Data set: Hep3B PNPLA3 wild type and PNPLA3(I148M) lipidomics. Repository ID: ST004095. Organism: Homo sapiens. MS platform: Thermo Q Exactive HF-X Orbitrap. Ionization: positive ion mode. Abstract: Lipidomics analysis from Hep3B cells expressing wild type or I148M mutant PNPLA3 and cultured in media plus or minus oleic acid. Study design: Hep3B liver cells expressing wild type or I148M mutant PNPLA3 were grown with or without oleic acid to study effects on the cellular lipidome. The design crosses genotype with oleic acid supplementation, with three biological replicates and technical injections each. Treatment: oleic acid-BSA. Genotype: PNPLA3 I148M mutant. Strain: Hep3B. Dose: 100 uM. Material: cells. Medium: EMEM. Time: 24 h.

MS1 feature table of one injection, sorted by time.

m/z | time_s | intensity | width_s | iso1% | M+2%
302.7893 | 663 | 9.6e5 | 7 | - | -
736.5660 | 664 | 4.7e6 | 16 | - | -
726.7953 | 664 | 4.7e6 | 12 | - | -
738.3796 | 664 | 4.5e6 | 12 | - | -
1572.1003 | 664 | 4.0e6 | 7 | 132 | 72
884.6144 | 664 | 2.8e6 | 10 | - | -
727.7846 | 664 | 2.2e6 | 12 | - | -
776.2081 | 664 | 2.2e6 | 9 | - | -
739.3973 | 664 | 2.2e6 | 15 | - | -
732.4541 | 665 | 3.1e6 | 16 | - | -
1537.1002 | 666 | 1.2e6 | 6 | - | -
1564.1299 | 667 | 5.4e6 | 6 | 98 | -
752.5240 | 667 | 3.6e6 | 4 | 62 | -
1422.0506 | 667 | 1.8e6 | 9 | - | -
804.5501 | 668 | 7.5e6 | 11 | 52 | -
854.5749 | 668 | 3.6e6 | 7 | - | -
214.4055 | 668 | 3.4e6 | 14 | - | -
748.5259 | 668 | 2.1e6 | 6 | - | -
1487.0822 | 668 | 1.4e6 | 6 | - | -
577.5190 | 669 | 4.1e6 | 6 | - | -
732.9133 | 669 | 2.4e6 | 11 | 47 | -
783.4876 | 669 | 2.3e6 | 10 | - | -
1489.0989 | 669 | 1.7e6 | 6 | - | -
797.5862 | 669 | 1.7e6 | 16 | - | -
1512.0916 | 669 | 1.3e6 | 7 | 139 | -
1134.8245 | 669 | 1.3e6 | 4 | - | -
789.0068 | 669 | 1.9e6 | 9 | - | -
302.7917 | 669 | 1.4e6 | 10 | - | -
781.5543 | 670 | 5.8e6 | 18 | - | -
1590.1450 | 670 | 4.3e6 | 10 | 104 | 53
831.5712 | 670 | 3.3e6 | 10 | - | -
820.5847 | 671 | 1.5e6 | 13 | - | -
1423.0567 | 671 | 1.3e6 | 5 | - | -
862.5569 | 672 | 3.2e6 | 5 | - | -
736.5115 | 672 | 2.4e6 | 10 | 47 | -
1449.0710 | 672 | 1.8e6 | 14 | - | -
830.5674 | 673 | 5.6e6 | 12 | - | -
1616.1630 | 673 | 4.5e6 | 9 | 105 | 44
214.4037 | 673 | 3.6e6 | 14 | - | -
1595.1096 | 674 | 4.6e6 | 9 | 101 | 53
651.5348 | 674 | 2.6e6 | 9 | - | -
202.1475 | 674 | 1.3e6 | 13 | - | -
202.3933 | 674 | 9.7e5 | 5 | - | -
1671.1432 | 675 | 2.7e6 | 9 | 122 | -
885.5460 | 675 | 2.1e6 | 7 | - | -
719.5333 | 675 | 1.9e6 | 7 | - | -
758.7407 | 675 | 1.6e6 | 10 | - | -
1621.1248 | 676 | 5.8e6 | 6 | 94 | 48
1472.0666 | 676 | 4.7e6 | 10 | 82 | 70
808.6732 | 676 | 4.6e6 | 11 | - | -
808.6555 | 676 | 3.7e6 | 12 | - | -
1519.1393 | 676 | 2.5e6 | 25 | - | -
801.9073 | 676 | 1.8e6 | 10 | - | -
506.4931 | 676 | 1.6e6 | 7 | - | -
815.3452 | 676 | 1.5e6 | 13 | - | -
202.1426 | 676 | 1.4e6 | 12 | - | -
1523.0920 | 676 | 1.3e6 | 7 | - | -
682.6521 | 676 | 1.3e6 | 6 | - | -
302.7948 | 676 | 1.2e6 | 6 | - | -
526.4310 | 676 | 1.1e6 | 11 | - | -
842.5685 | 676 | 4.5e6 | 5 | 53 | -
1603.0815 | 676 | 3.9e6 | 5 | 98 | 40
1630.0969 | 676 | 1.8e6 | 6 | - | -
1548.1003 | 678 | 5.3e6 | 7 | 87 | -
1480.0395 | 678 | 3.5e6 | 4 | 107 | -
524.5035 | 678 | 2.3e6 | 8 | - | -
1457.0409 | 678 | 1.6e6 | 5 | - | -
1503.0387 | 678 | 1.5e6 | 3 | - | -
551.5032 | 678 | 1.3e6 | 8 | - | -
1506.0518 | 679 | 6.9e6 | 5 | 90 | 51
758.5041 | 679 | 5.8e6 | 25 | - | -
752.4997 | 679 | 4.1e6 | 9 | - | -
764.7118 | 679 | 3.7e6 | 10 | - | -
765.7277 | 679 | 2.1e6 | 10 | - | -
753.4912 | 679 | 1.9e6 | 24 | - | -
722.5599 | 679 | 1.1e6 | 3 | - | -
1528.0566 | 680 | 3.1e6 | 9 | 80 | -
549.4873 | 680 | 1.9e6 | 8 | - | -
692.5122 | 680 | 1.8e6 | 20 | - | -
658.5097 | 680 | 9.5e5 | 7 | - | -
1574.1163 | 681 | 4.7e6 | 11 | 95 | 39
1627.0818 | 681 | 3.0e6 | 4 | 133 | 105
758.4649 | 681 | 2.6e6 | 14 | - | -
1649.0871 | 681 | 1.7e6 | 6 | 123 | -
1619.1080 | 681 | 1.6e6 | 7 | 137 | -
1463.1500 | 681 | 1.0e6 | 5 | - | -
1645.1252 | 682 | 7.6e6 | 6 | 84 | 40
930.6057 | 682 | 5.5e6 | 6 | 67 | -
653.5498 | 682 | 3.4e6 | 6 | 60 | -
341.3046 | 683 | 2.0e6 | 7 | - | -
1791.1471 | 683 | 7.6e6 | 5 | 102 | 56
909.5453 | 683 | 4.6e6 | 9 | 56 | -
361.2735 | 683 | 1.5e6 | 6 | - | -
779.5412 | 683 | 1.3e6 | 9 | - | -
214.4009 | 684 | 3.5e6 | 5 | - | -
1774.1234 | 684 | 3.0e6 | 4 | 96 | -
772.7775 | 685 | 1.9e6 | 10 | - | -
760.3720 | 685 | 1.9e6 | 10 | - | -
860.6161 | 685 | 1.5e6 | 13 | - | -
1671.1425 | 685 | 1.4e6 | 5 | 153 | -
302.7911 | 685 | 1.3e6 | 11 | - | -
770.5493 | 686 | 2.5e6 | 9 | - | -
1515.0613 | 686 | 1.7e6 | 7 | - | -
766.9323 | 686 | 1.2e6 | 5 | - | -
1482.0537 | 687 | 4.1e6 | 7 | 81 | -
1675.0960 | 687 | 2.3e6 | 8 | 113 | 70
788.6043 | 687 | 1.1e6 | 6 | - | -
1507.0883 | 687 | 1.1e6 | 11 | - | -
1550.1167 | 688 | 7.8e6 | 9 | 96 | 52
1554.0710 | 688 | 5.1e6 | 6 | 104 | 55
802.6059 | 688 | 1.5e6 | 16 | - | -
1680.1121 | 688 | 1.2e6 | 9 | - | -
575.5028 | 689 | 5.3e6 | 12 | - | -
1558.0856 | 689 | 2.4e6 | 7 | 101 | -
1568.1646 | 689 | 5.9e6 | 11 | - | -
764.7156 | 689 | 2.9e6 | 11 | - | -
1474.0854 | 689 | 2.1e6 | 14 | - | -
1593.1647 | 689 | 1.9e6 | 11 | 64 | -
724.5140 | 689 | 1.6e6 | 24 | - | -
758.1819 | 689 | 1.1e6 | 13 | - | -
784.5168 | 690 | 3.8e6 | 13 | - | -
651.5344 | 690 | 2.4e6 | 8 | - | -
850.5593 | 690 | 2.1e6 | 13 | 56 | -
652.5378 | 690 | 1.7e6 | 9 | - | -
1577.1278 | 690 | 1.6e6 | 8 | - | -
1509.0749 | 690 | 1.4e6 | 13 | - | -
778.1995 | 691 | 3.3e6 | 12 | - | -
788.5929 | 691 | 2.6e6 | 13 | 34 | -
1546.0999 | 691 | 2.4e6 | 7 | 81 | -
576.5068 | 691 | 2.1e6 | 16 | - | -
810.5254 | 691 | 1.9e6 | 12 | - | -
1504.0567 | 691 | 1.3e6 | 9 | 96 | -
1476.0877 | 691 | 1.1e6 | 11 | - | -
1580.0845 | 691 | 1.0e6 | 14 | 144 | 81
720.5923 | 691 | 8.6e5 | 6 | - | -
1569.1675 | 692 | 5.7e6 | 11 | 50 | 23
791.0464 | 692 | 3.4e6 | 11 | - | -
822.5401 | 692 | 1.9e6 | 16 | 65 | -
1572.1160 | 692 | 1.8e6 | 10 | 114 | -
738.5043 | 692 | 1.5e6 | 11 | - | -
784.9827 | 692 | 1.2e6 | 13 | - | -
1421.0176 | 692 | 8.0e5 | 4 | - | -
607.3915 | 692 | 6.7e5 | 8 | - | -
723.5100 | 693 | 3.5e6 | 12 | - | -
779.1895 | 693 | 1.4e6 | 14 | - | -
672.5260 | 693 | 1.0e6 | 6 | - | -
702.6516 | 693 | 8.4e5 | 21 | - | -
1447.0324 | 693 | 7.6e5 | 5 | - | -
726.7942 | 693 | 6.7e5 | 6 | - | -
784.5000 | 694 | 4.8e6 | 14 | 47 | -
1534.1062 | 694 | 1.4e6 | 9 | 64 | -
863.5626 | 694 | 1.2e6 | 4 | - | -
739.5714 | 694 | 1.2e6 | 13 | - | -
731.5406 | 694 | 6.4e5 | 10 | - | -
731.6049 | 695 | 4.6e6 | 11 | - | -
770.5701 | 695 | 3.4e6 | 14 | 49 | -
880.5900 | 695 | 3.2e6 | 7 | 50 | -
790.5798 | 695 | 1.8e6 | 11 | - | -
796.5243 | 695 | 1.7e6 | 10 | - | -
792.0647 | 695 | 1.6e6 | 11 | - | -
1458.0544 | 695 | 1.3e6 | 6 | 74 | -
1596.1196 | 695 | 1.2e6 | 12 | 132 | -
1601.0833 | 695 | 7.1e5 | 9 | - | -
797.5298 | 696 | 2.5e6 | 8 | 52 | -
1531.0754 | 696 | 1.2e6 | 10 | - | -
748.4923 | 696 | 8.8e5 | 9 | - | -
282.2788 | 696 | 8.8e5 | 11 | - | -
1587.0871 | 696 | 7.1e5 | 5 | 120 | -
1625.0800 | 696 | 6.5e5 | 7 | - | -
828.6225 | 697 | 1.7e6 | 16 | 62 | -
1559.1201 | 697 | 1.4e6 | 9 | 117 | -
835.5310 | 697 | 8.2e5 | 6 | - | -
803.6078 | 697 | 6.0e5 | 7 | - | -
1527.1191 | 697 | 4.4e6 | 9 | 49 | -
816.5911 | 697 | 2.9e6 | 11 | 49 | -
1518.0802 | 697 | 1.2e6 | 4 | - | -
615.4859 | 697 | 9.9e5 | 21 | - | -
1578.0746 | 697 | 9.5e5 | 8 | - | -
736.6585 | 697 | 8.2e5 | 6 | - | -
764.5224 | 698 | 5.2e6 | 10 | 42 | -
1554.0737 | 698 | 3.9e6 | 6 | - | -
1501.1008 | 698 | 3.6e6 | 15 | 60 | -
656.5240 | 698 | 3.3e6 | 8 | 35 | -
1533.1071 | 698 | 1.7e6 | 10 | - | -
1506.0595 | 698 | 9.5e5 | 6 | 70 | -
1484.0671 | 699 | 3.5e6 | 7 | 112 | 63
802.5587 | 699 | 3.0e6 | 18 | - | -
834.5271 | 699 | 2.2e6 | 9 | - | -
1508.0786 | 699 | 1.7e6 | 16 | - | -
847.6030 | 699 | 9.1e5 | 8 | - | -
657.5921 | 699 | 7.6e5 | 10 | - | -
668.6178 | 700 | 6.3e5 | 8 | - | -
214.4032 | 701 | 1.8e6 | 8 | - | -
728.5227 | 702 | 1.6e6 | 7 | 46 | -
302.7910 | 702 | 7.0e5 | 29 | - | -
653.5498 | 703 | 1.4e6 | 9 | - | -
770.5087 | 703 | 9.3e5 | 7 | - | -
803.5631 | 704 | 1.6e6 | 14 | - | -
690.5422 | 705 | 3.0e6 | 12 | - | -
816.5785 | 705 | 2.1e6 | 4 | - | -
846.6000 | 705 | 1.3e6 | 13 | - | -
246.1011 | 705 | 6.6e5 | 13 | - | -
1504.1319 | 705 | 1.3e6 | 16 | - | -
892.5895 | 705 | 1.3e6 | 5 | - | -
615.5348 | 705 | 8.5e5 | 5 | - | -
1565.1424 | 705 | 7.6e5 | 7 | - | -
804.5530 | 706 | 4.1e6 | 7 | 46 | -
759.7000 | 706 | 3.8e6 | 10 | - | -
1511.1761 | 706 | 2.8e6 | 11 | 93 | -
760.7150 | 706 | 1.7e6 | 11 | - | -
1532.1526 | 706 | 1.5e6 | 12 | - | -
1473.1593 | 706 | 1.5e6 | 8 | 100 | -
1485.1617 | 706 | 1.2e6 | 9 | 108 | -
780.5909 | 706 | 8.7e5 | 10 | - | -
1506.2199 | 707 | 6.7e6 | 10 | 98 | 42
691.5470 | 707 | 1.3e6 | 12 | - | -
1541.1425 | 707 | 1.0e6 | 13 | - | -
753.2193 | 707 | 9.9e5 | 15 | - | -
1505.1306 | 708 | 1.2e6 | 17 | 54 | -
1529.2054 | 708 | 6.4e5 | 4 | - | -
826.5587 | 709 | 5.5e6 | 15 | 43 | -
1537.1922 | 709 | 4.2e6 | 11 | 95 | 47
753.5489 | 709 | 4.2e6 | 14 | - | -
791.5721 | 709 | 3.3e6 | 13 | - | -
753.7612 | 709 | 1.3e6 | 14 | - | -
797.6500 | 709 | 1.2e6 | 12 | 66 | -
843.5821 | 709 | 1.0e6 | 12 | - | -
1505.2201 | 709 | 9.4e5 | 8 | - | -
837.6104 | 709 | 8.7e5 | 18 | - | -
1490.1068 | 709 | 7.8e5 | 11 | - | -
753.7160 | 710 | 2.5e6 | 12 | - | -
1530.1487 | 710 | 2.0e6 | 14 | 107 | -
682.5396 | 710 | 1.6e6 | 9 | - | -
753.2409 | 710 | 1.3e6 | 7 | 95 | -
764.6022 | 710 | 1.1e6 | 6 | - | -
1533.1553 | 710 | 1.0e6 | 11 | 62 | -
575.5031 | 710 | 5.4e5 | 10 | - | -
1499.1743 | 711 | 5.2e6 | 10 | 95 | 37
751.5997 | 711 | 1.8e6 | 15 | - | -
753.5094 | 711 | 1.8e6 | 13 | - | -
1528.2010 | 711 | 9.3e5 | 8 | - | -
753.4630 | 711 | 9.0e5 | 13 | - | -
788.5964 | 711 | 8.7e5 | 12 | - | -
753.6755 | 712 | 6.5e6 | 10 | - | -
1052.7090 | 712 | 5.6e6 | 7 | 74 | 30
1492.1301 | 712 | 1.6e6 | 11 | 69 | -
747.6494 | 712 | 1.2e6 | 9 | - | -
856.5811 | 712 | 1.0e6 | 9 | - | -
1561.1917 | 712 | 1.0e6 | 10 | 124 | -
1069.7361 | 712 | 7.8e5 | 6 | - | -
844.5839 | 712 | 7.8e5 | 7 | - | -
759.6134 | 712 | 5.4e5 | 11 | - | -
1495.1409 | 712 | 1.7e6 | 21 | 93 | 64
752.5745 | 712 | 1.6e6 | 12 | - | -
740.6396 | 712 | 1.6e6 | 10 | - | -
748.5356 | 712 | 7.0e5 | 13 | - | -
1554.1414 | 712 | 6.9e5 | 16 | - | -
741.6306 | 712 | 6.1e5 | 8 | - | -
746.9461 | 712 | 6.1e5 | 6 | - | -
848.6179 | 712 | 6.1e5 | 6 | - | -
605.5425 | 712 | 6.0e5 | 8 | - | -
860.6165 | 713 | 2.6e6 | 21 | 57 | -
784.5178 | 713 | 2.5e6 | 9 | - | -
570.5463 | 713 | 2.2e6 | 7 | - | -
831.5698 | 713 | 1.1e6 | 33 | - | -
710.5602 | 714 | 1.8e6 | 7 | - | -
852.5729 | 714 | 1.3e6 | 12 | - | -
665.4600 | 714 | 8.5e5 | 16 | - | -
1595.1819 | 714 | 6.6e5 | 9 | - | -
818.6048 | 715 | 2.3e6 | 31 | - | -
743.6049 | 715 | 1.5e6 | 12 | 46 | -
1563.2063 | 715 | 1.4e6 | 14 | 74 | -
684.2029 | 715 | 1.2e6 | 23 | - | -
1488.0999 | 715 | 1.0e6 | 8 | 93 | -
1557.1697 | 715 | 1.0e6 | 15 | - | -
685.2034 | 715 | 9.4e5 | 20 | - | -
794.5962 | 716 | 1.8e6 | 7 | - | -
1526.1988 | 716 | 9.5e5 | 9 | - | -
820.6093 | 717 | 4.6e6 | 10 | 48 | -
341.3047 | 717 | 2.4e6 | 9 | 37 | -
807.6364 | 717 | 1.8e6 | 12 | - | -
777.5621 | 717 | 1.1e6 | 13 | - | -
868.5898 | 717 | 7.2e5 | 6 | - | -
339.2891 | 718 | 5.9e6 | 10 | 18 | -
367.3204 | 718 | 3.3e6 | 9 | 28 | -
1519.1471 | 718 | 2.2e6 | 10 | 81 | -
803.5768 | 718 | 2.0e6 | 9 | 49 | -
1518.1428 | 718 | 1.1e6 | 23 | - | -
1550.1149 | 718 | 9.0e5 | 17 | 103 | -
1582.1767 | 718 | 8.6e5 | 10 | - | -
823.5452 | 718 | 6.2e5 | 6 | - | -
617.5507 | 718 | 6.0e5 | 5 | - | -
1512.0956 | 719 | 1.3e6 | 8 | 98 | -
1556.1615 | 719 | 1.2e6 | 13 | - | -
655.5649 | 719 | 1.0e6 | 7 | - | -
1508.0698 | 719 | 8.4e5 | 6 | - | -
659.5132 | 719 | 7.3e5 | 31 | - | -
833.5862 | 719 | 4.1e6 | 34 | - | -
911.5623 | 719 | 1.7e6 | 7 | 75 | -
563.5030 | 719 | 1.2e6 | 11 | 51 | -
808.6321 | 719 | 1.1e6 | 6 | - | -
1525.1917 | 719 | 1.0e6 | 17 | - | -
674.5108 | 719 | 9.2e5 | 6 | - | -
932.6189 | 719 | 8.8e5 | 9 | - | -
625.5187 | 720 | 4.4e6 | 8 | 52 | -
772.6511 | 720 | 1.2e6 | 16 | - | -
1533.0724 | 720 | 1.2e6 | 3 | 141 | -
1656.1162 | 720 | 8.1e5 | 3 | 122 | 104
703.5409 | 720 | 6.4e5 | 23 | - | -
726.5038 | 720 | 5.3e5 | 6 | - | -
818.5681 | 721 | 4.0e6 | 12 | 63 | -
1538.1089 | 721 | 1.4e6 | 11 | 104 | -
1576.1320 | 721 | 1.2e6 | 11 | 89 | -
766.3449 | 721 | 8.2e5 | 14 | - | -
752.5740 | 721 | 7.5e5 | 3 | - | -
817.3879 | 721 | 7.1e5 | 12 | - | -
775.6298 | 721 | 6.5e5 | 4 | - | -
803.8964 | 721 | 5.4e5 | 12 | - | -
930.6065 | 722 | 1.8e6 | 6 | 50 | -
653.5496 | 722 | 1.2e6 | 8 | 42 | -
651.5347 | 722 | 1.1e6 | 10 | 40 | -
1552.1273 | 722 | 1.1e6 | 18 | 96 | -
1545.1637 | 722 | 8.3e5 | 12 | - | -
1583.1808 | 722 | 7.7e5 | 8 | - | -
738.6468 | 722 | 6.3e5 | 17 | - | -
832.5826 | 723 | 7.5e6 | 35 | - | -
1535.0870 | 723 | 1.6e6 | 8 | 109 | 91
1521.1557 | 723 | 1.5e6 | 21 | - | -
1560.0996 | 723 | 1.0e6 | 8 | 96 | 78
708.5540 | 723 | 7.8e5 | 4 | - | -
1543.1444 | 723 | 7.8e5 | 7 | - | -
627.5342 | 724 | 5.9e6 | 9 | 43 | -
790.5350 | 724 | 4.1e6 | 8 | 37 | -
1578.1445 | 724 | 1.2e6 | 15 | 59 | 57
632.5241 | 724 | 1.1e6 | 12 | - | -
1558.0860 | 724 | 6.9e5 | 7 | - | -
1502.1100 | 724 | 6.7e5 | 7 | 75 | -
822.6003 | 725 | 7.6e6 | 20 | 52 | -
1540.1280 | 725 | 1.9e6 | 10 | 101 | -
1514.1137 | 725 | 1.4e6 | 16 | 95 | -
1498.0868 | 725 | 1.2e6 | 6 | - | -
729.5898 | 725 | 5.8e5 | 19 | - | -
692.5585 | 726 | 3.3e6 | 20 | - | -
752.5209 | 726 | 1.2e6 | 6 | - | -
715.6627 | 726 | 5.3e5 | 10 | - | -
1500.0948 | 726 | 9.3e5 | 10 | 65 | -
1522.0830 | 726 | 8.9e5 | 8 | 106 | 94
850.5593 | 726 | 8.1e5 | 20 | - | -
589.5185 | 727 | 3.2e6 | 8 | 40 | -
1526.1118 | 727 | 1.3e6 | 11 | - | -
1306.0641 | 727 | 9.6e5 | 8 | 72 | -
778.9007 | 727 | 9.3e5 | 18 | - | -
583.5095 | 727 | 7.3e5 | 9 | - | -
1528.1240 | 727 | 6.1e5 | 9 | - | -
1548.1010 | 727 | 6.0e5 | 8 | - | -
713.6554 | 728 | 3.1e6 | 10 | 50 | -
824.6076 | 728 | 1.5e6 | 15 | - | -
819.6092 | 728 | 1.3e6 | 26 | - | -
246.1011 | 728 | 9.3e5 | 26 | - | -
1370.0951 | 728 | 6.6e5 | 8 | 71 | -
1485.0719 | 728 | 6.5e5 | 6 | - | -
686.2014 | 728 | 6.1e5 | 9 | - | -
1507.1415 | 728 | 5.7e5 | 8 | 67 | -
311.2579 | 728 | 5.4e5 | 12 | - | -
613.5189 | 729 | 5.1e6 | 7 | 35 | 9
264.2684 | 729 | 3.5e6 | 7 | 18 | -
576.4752 | 729 | 3.1e6 | 8 | 36 | -
502.4981 | 729 | 3.0e6 | 7 | 33 | -
693.5618 | 729 | 1.6e6 | 14 | - | -
1078.7248 | 729 | 1.1e6 | 9 | - | -
1124.9770 | 729 | 1.0e6 | 8 | 79 | 33
1313.1075 | 729 | 8.9e5 | 8 | 96 | -
1332.0792 | 729 | 8.7e5 | 8 | 101 | -
282.2789 | 729 | 8.6e5 | 13 | - | -
703.6550 | 729 | 6.7e5 | 24 | - | -
1344.0792 | 729 | 6.2e5 | 5 | 96 | -
1497.0911 | 729 | 6.2e5 | 7 | - | -
1292.0485 | 729 | 5.6e5 | 4 | - | -
582.5567 | 730 | 2.6e6 | 8 | 44 | -
1076.0310 | 730 | 1.4e6 | 6 | 62 | -
672.5249 | 730 | 8.3e5 | 46 | 58 | -
1565.1308 | 730 | 7.4e5 | 14 | - | -
468.3892 | 730 | 7.2e5 | 29 | - | -
582.5091 | 730 | 6.7e5 | 18 | - | -
1509.0733 | 730 | 6.6e5 | 10 | - | -
802.5613 | 732 | 2.0e6 | 17 | 51 | -
526.4312 | 732 | 1.7e6 | 37 | - | -
772.5189 | 732 | 1.5e6 | 18 | - | -
687.6310 | 732 | 1.4e6 | 33 | - | -
556.4416 | 732 | 1.1e6 | 32 | - | -
816.6218 | 732 | 6.9e5 | 26 | - | -
1079.7290 | 732 | 6.8e5 | 9 | - | -
767.6254 | 732 | 6.5e5 | 11 | - | -
628.4991 | 732 | 9.5e5 | 57 | - | -
693.6864 | 732 | 8.2e5 | 9 | - | -
864.5735 | 732 | 8.1e5 | 13 | 85 | -
609.5241 | 732 | 6.8e5 | 13 | - | -
810.5479 | 732 | 6.0e5 | 15 | - | -
887.6348 | 733 | 1.3e6 | 11 | - | -
592.5380 | 733 | 1.1e6 | 15 | - | -
